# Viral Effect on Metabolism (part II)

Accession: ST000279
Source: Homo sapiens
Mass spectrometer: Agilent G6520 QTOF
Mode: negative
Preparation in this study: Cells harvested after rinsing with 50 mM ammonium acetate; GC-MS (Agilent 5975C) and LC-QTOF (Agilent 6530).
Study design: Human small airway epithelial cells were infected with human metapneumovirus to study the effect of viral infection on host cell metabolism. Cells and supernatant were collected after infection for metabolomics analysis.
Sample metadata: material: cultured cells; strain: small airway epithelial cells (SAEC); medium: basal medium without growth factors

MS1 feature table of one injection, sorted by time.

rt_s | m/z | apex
776 | 291.100 | 1.8e3
776 | 450.313 | 1.3e3
777 | 607.382 | 2.8e3
777 | 582.369 | 2.0e3
777 | 432.264 | 1.5e3
777 | 444.243 | 1.3e3
777 | 174.956 | 1.3e3
777 | 446.258 | 1.2e3
778 | 449.289 | 2.5e3
778 | 591.334 | 1.6e3
778 | 474.274 | 1.3e3
778 | 460.300 | 1.2e3
778 | 278.849 | 1.2e3
778 | 351.093 | 1.1e3
779 | 461.282 | 3.0e3
779 | 435.285 | 2.7e3
779 | 220.065 | 1.8e3
779 | 417.270 | 1.8e3
779 | 391.249 | 1.6e3
781 | 447.273 | 3.2e3
781 | 473.283 | 2.4e3
781 | 222.892 | 1.6e3
781 | 511.291 | 1.2e3
782 | 463.284 | 2.0e3
782 | 513.292 | 1.7e3
782 | 663.361 | 1.4e3
782 | 347.212 | 1.3e3
782 | 354.081 | 1.2e3
782 | 262.075 | 1.2e3
782 | 446.249 | 1.1e3
783 | 476.331 | 2.3e3
783 | 514.298 | 2.2e3
783 | 263.038 | 2.0e3
783 | 60.994 | 1.5e3
783 | 275.105 | 1.3e3
783 | 474.269 | 1.3e3
783 | 271.012 | 1.3e3
783 | 330.982 | 1.2e3
783 | 462.273 | 1.2e3
783 | 173.957 | 1.1e3
784 | 253.020 | 3.3e3
784 | 304.169 | 1.6e3
784 | 365.234 | 1.6e3
784 | 325.016 | 1.5e3
784 | 565.314 | 1.1e3
784 | 460.311 | 1.1e3
784 | 445.264 | 1.1e3
785 | 233.046 | 3.6e3
785 | 609.352 | 1.6e3
785 | 61.989 | 1.3e3
785 | 445.273 | 1.2e3
785 | 334.144 | 1.2e3
785 | 261.127 | 1.2e3
785 | 409.279 | 1.1e3
786 | 390.253 | 3.3e3
786 | 414.253 | 1.6e3
786 | 261.058 | 1.1e3
787 | 448.265 | 1.5e3
787 | 209.980 | 1.3e3
787 | 495.273 | 1.1e3
787 | 471.262 | 1.1e3
788 | 169.986 | 3.1e3
789 | 115.002 | 1.3e3
789 | 329.957 | 1.1e3
790 | 305.940 | 3.1e3
790 | 273.992 | 2.6e3
790 | 323.047 | 1.4e3
791 | 430.981 | 1.5e3
791 | 415.008 | 1.4e3
792 | 239.968 | 2.6e3
793 | 186.005 | 2.8e3
793 | 566.036 | 1.9e3
793 | 228.047 | 1.7e3
793 | 767.018 | 1.3e3
794 | 406.963 | 2.2e3
794 | 582.007 | 2.2e3
794 | 745.034 | 1.2e3
795 | 528.077 | 2.4e3
795 | 597.985 | 1.1e3
796 | 266.006 | 1.7e3
796 | 729.058 | 1.4e3
796 | 751.041 | 1.3e3
796 | 1060.108 | 1.3e3
796 | 147.158 | 1.2e3
796 | 1076.084 | 1.1e3
796 | 554.018 | 1.1e3
797 | 853.117 | 3.9e3
797 | 355.034 | 3.5e3
797 | 576.002 | 2.4e3
797 | 406.966 | 2.2e3
797 | 1038.127 | 1.9e3
797 | 1054.100 | 1.5e3
797 | 360.047 | 1.4e3
797 | 747.040 | 1.3e3
797 | 230.986 | 1.2e3
797 | 1022.153 | 1.2e3
798 | 185.005 | 2.5e3
798 | 885.065 | 1.6e3
798 | 250.030 | 1.6e3
798 | 687.107 | 1.5e3
798 | 579.009 | 1.3e3
798 | 809.154 | 1.2e3
800 | 204.004 | 1.5e3
801 | 769.022 | 1.1e3
802 | 684.081 | 2.6e3
802 | 225.992 | 1.2e3
803 | 722.039 | 1.4e3
803 | 182.043 | 1.1e3
805 | 160.062 | 2.5e3
806 | 167.021 | 2.2e3
807 | 249.022 | 3.3e3
807 | 260.880 | 1.5e3
808 | 255.024 | 1.2e3
809 | 209.069 | 1.8e3
809 | 244.906 | 1.6e3
810 | 476.332 | 2.5e3
810 | 515.293 | 1.9e3
810 | 470.254 | 1.8e3
810 | 230.990 | 1.5e3
810 | 334.144 | 1.3e3
810 | 222.895 | 1.2e3
810 | 180.990 | 1.2e3
810 | 345.091 | 1.2e3
811 | 459.310 | 3.9e3
811 | 463.282 | 2.1e3
811 | 663.349 | 1.3e3
811 | 502.253 | 1.2e3
811 | 446.251 | 1.1e3
812 | 274.052 | 2.1e3
812 | 418.251 | 1.6e3
812 | 165.023 | 1.4e3
812 | 263.038 | 1.4e3
812 | 490.286 | 1.2e3
812 | 471.264 | 1.2e3
812 | 530.305 | 1.1e3
812 | 485.258 | 1.1e3
814 | 447.272 | 3.2e3
814 | 503.279 | 1.9e3
814 | 475.297 | 1.7e3
814 | 326.851 | 1.4e3
814 | 637.344 | 1.4e3
814 | 445.273 | 1.3e3
814 | 281.246 | 1.1e3
815 | 414.252 | 1.7e3
815 | 462.278 | 1.4e3
815 | 583.346 | 1.3e3
815 | 505.269 | 1.1e3
816 | 599.376 | 1.6e3
816 | 517.283 | 1.6e3
816 | 448.268 | 1.6e3
817 | 514.299 | 2.0e3
817 | 472.254 | 1.6e3
817 | 351.094 | 1.3e3
817 | 232.923 | 1.3e3
817 | 502.247 | 1.1e3
817 | 529.286 | 1.1e3
818 | 364.238 | 1.4e3
818 | 345.087 | 1.3e3
818 | 513.286 | 1.3e3
819 | 242.080 | 2.5e3
819 | 291.101 | 1.9e3
819 | 450.313 | 1.4e3
819 | 132.997 | 1.3e3
819 | 663.360 | 1.3e3
819 | 592.329 | 1.2e3
819 | 263.106 | 1.1e3
819 | 445.269 | 1.1e3
820 | 487.282 | 3.9e3
820 | 444.240 | 1.3e3
820 | 318.262 | 1.1e3
821 | 168.039 | 3.9e3
821 | 96.970 | 3.4e3
821 | 78.960 | 2.2e3
821 | 261.127 | 1.6e3
821 | 280.984 | 1.4e3
821 | 95.963 | 1.2e3
822 | 244.057 | 3.0e3
822 | 167.036 | 1.2e3
822 | 460.305 | 1.2e3
823 | 461.284 | 3.2e3
823 | 304.169 | 1.8e3
823 | 230.991 | 1.4e3
824 | 167.034 | 1.2e3
825 | 271.018 | 1.6e3
825 | 501.267 | 1.1e3
826 | 285.045 | 4.0e3
826 | 145.098 | 1.6e3
826 | 608.382 | 1.4e3
827 | 638.952 | 2.1e3
827 | 530.966 | 1.7e3
828 | 435.286 | 2.5e3
828 | 418.257 | 1.3e3
828 | 174.957 | 1.3e3
828 | 474.271 | 1.2e3
828 | 603.347 | 1.1e3
829 | 253.216 | 2.7e3
829 | 281.247 | 2.3e3
829 | 196.994 | 1.8e3
829 | 391.245 | 1.7e3
829 | 940.002 | 1.6e3
